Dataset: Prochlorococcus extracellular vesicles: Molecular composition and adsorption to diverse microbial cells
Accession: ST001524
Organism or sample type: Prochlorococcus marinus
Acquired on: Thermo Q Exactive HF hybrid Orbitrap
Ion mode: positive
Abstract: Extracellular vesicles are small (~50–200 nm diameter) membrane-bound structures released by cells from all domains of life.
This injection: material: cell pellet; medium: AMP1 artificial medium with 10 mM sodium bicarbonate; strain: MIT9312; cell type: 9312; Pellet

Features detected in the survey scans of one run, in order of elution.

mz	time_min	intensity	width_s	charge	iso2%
115.073	0.07	1.3e5	5	-	-
164.118	0.09	1.1e5	9	-	-
202.109	0.11	4.5e5	5	-	-
161.082	0.11	4.1e5	4	-	-
102.092	0.11	3.4e5	9	-	-
128.107	0.11	2.6e5	7	-	-
120.056	0.11	2.1e5	4	-	-
115.050	0.11	2.0e5	6	-	-
150.066	0.11	1.9e5	11	-	-
103.051	0.11	1.8e5	5	-	-
195.088	0.11	1.3e5	18	-	-
236.073	0.11	1.2e5	97	-	-
220.119	0.11	1.1e5	20	-	-
154.061	0.11	1.1e5	16	-	-
180.089	0.11	7.4e4	20	-	-
126.066	0.12	6.1e5	80	-	-
100.051	0.12	5.3e5	14	-	-
138.066	0.12	5.1e5	78	-	-
152.082	0.12	4.1e5	74	-	-
144.077	0.12	3.8e5	8	-	-
143.081	0.12	3.4e5	14	-	-
166.098	0.12	3.2e5	79	-	-
145.097	0.12	3.0e5	25	-	-
129.066	0.12	2.9e5	9	-	-
89.071	0.12	2.8e5	5	-	-
160.097	0.12	2.8e5	6	-	-
96.056	0.12	2.1e5	23	-	-
131.082	0.12	2.1e5	12	-	-
126.078	0.12	2.1e5	12	-	-
123.055	0.12	2.0e5	13	-	-
144.102	0.12	1.9e5	11	-	-
112.076	0.12	1.9e5	9	-	-
157.097	0.12	1.8e5	12	-	-
97.040	0.12	1.8e5	10	-	-
156.077	0.12	1.7e5	98	-	-
108.056	0.12	1.6e5	8	-	-
155.081	0.12	1.5e5	17	-	-
98.097	0.12	1.0e5	33	-	-
139.050	0.12	9.6e4	12	-	-
159.077	0.12	7.4e4	6	-	-
122.060	0.12	7.3e4	17	-	-
99.092	0.14	6.3e5	13	-	-
109.076	0.14	6.0e5	98	-	-
102.067	0.14	5.6e5	27	-	-
147.113	0.14	5.3e5	11	-	-
168.113	0.14	4.9e5	22	-	-
142.098	0.14	4.7e5	16	-	-
131.118	0.14	4.2e5	96	-	-
138.103	0.14	4.0e5	35	-	-
116.082	0.14	3.8e5	39	-	-
152.118	0.14	3.8e5	7	-	-
117.066	0.14	3.4e5	23	-	-
100.087	0.14	3.1e5	22	-	-
156.113	0.14	3.0e5	8	-	-
117.103	0.14	3.0e5	7	-	-
96.045	0.14	2.8e5	36	-	-
307.096	0.14	2.1e5	4	-	-
184.108	0.14	1.9e5	13	-	-
170.092	0.14	1.9e5	22	-	-
110.060	0.14	1.9e5	48	-	-
158.092	0.14	1.8e5	10	-	-
155.118	0.14	1.8e5	10	-	-
153.102	0.14	1.6e5	12	-	-
159.113	0.14	1.4e5	15	-	-
112.062	0.14	1.4e5	7	-	-
130.061	0.14	1.4e5	83	-	-
137.071	0.14	1.3e5	24	-	-
169.097	0.14	1.2e5	18	-	-
215.070	0.14	1.0e5	5	-	-
183.088	0.14	9.1e4	17	-	-
139.061	0.14	9.0e4	19	-	-
178.098	0.14	8.8e4	35	-	-
86.097	0.14	8.7e4	26	-	-
92.037	0.14	7.5e4	138	-	-
170.117	0.14	7.2e4	18	-	-
423.156	0.14	7.0e4	4	-	-
194.128	0.14	6.9e4	19	-	-
156.102	0.14	6.7e4	22	-	-
211.119	0.14	6.5e4	10	-	-
185.092	0.14	5.8e4	14	-	-
208.133	0.14	5.6e4	95	-	-
142.061	0.15	1.0e5	41	-	-
123.075	0.15	7.3e4	147	-	-
198.149	0.15	6.5e4	97	-	-
173.082	0.15	6.1e4	33	-	-
253.924	0.15	6.0e4	36	-	-
153.066	0.15	5.7e4	5	-	-
149.071	0.15	5.5e4	14	-	-
154.097	0.17	4.9e5	25	-	-
130.098	0.17	4.6e5	13	-	-
128.082	0.17	4.2e5	35	-	-
107.967	0.17	3.2e5	82	-	-
181.108	0.17	2.3e5	26	-	-
155.093	0.17	1.7e5	21	-	-
202.975	0.17	1.6e5	11	-	-
127.098	0.17	1.6e5	24	-	-
104.107	0.17	1.4e5	12	-	-
99.067	0.17	1.4e5	77	-	-
182.092	0.17	1.4e5	16	-	-
244.002	0.17	1.3e5	15	-	-
